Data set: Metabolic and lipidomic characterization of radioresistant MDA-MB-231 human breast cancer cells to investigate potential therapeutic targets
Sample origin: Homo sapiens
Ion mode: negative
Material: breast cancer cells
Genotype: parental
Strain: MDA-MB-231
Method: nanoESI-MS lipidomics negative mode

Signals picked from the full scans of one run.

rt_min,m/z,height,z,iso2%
0.94,805.5,3.9e3,-,-
0.94,863.4,3.9e3,-,-
0.94,606.4,3.7e3,-,-
0.94,749.6,3.0e3,-,-
0.94,804.5,2.8e3,-,-
0.94,1014.8,2.5e3,-,-
0.94,620.2,2.3e3,-,-
0.95,789.2,4.1e3,-,-
0.95,595.2,5.7e3,-,-
0.95,557.1,4.7e3,-,-
0.95,540.0,3.4e3,-,-
0.95,616.9,3.2e3,-,-
0.95,1063.4,2.6e3,-,-
0.95,614.7,2.6e3,-,-
0.95,836.5,5.2e3,-,-
0.95,551.2,3.8e3,-,-
0.95,614.0,4.0e3,-,-
0.95,759.1,3.7e3,-,-
0.95,1068.1,3.4e3,-,-
0.95,889.8,2.6e3,-,-
0.95,784.4,2.9e3,-,-
0.95,581.1,2.9e3,-,-
0.95,776.3,2.3e3,-,-
0.96,593.8,6.4e3,-,-
0.96,616.0,6.0e3,-,-
0.96,761.4,5.8e3,-,-
0.96,863.6,5.7e3,-,-
0.96,609.4,5.5e3,-,-
0.96,776.6,3.8e3,-,-
0.96,507.1,3.5e3,-,-
0.96,722.6,3.2e3,-,-
0.96,632.0,3.1e3,-,-
0.96,861.3,2.6e3,-,-
0.96,774.8,2.3e3,-,-
0.96,595.5,5.0e3,-,-
0.96,783.9,3.7e3,-,-
0.96,818.8,2.8e3,-,-
0.96,648.4,2.5e3,-,-
0.96,838.6,2.4e3,-,-
0.96,533.0,3.4e3,-,-
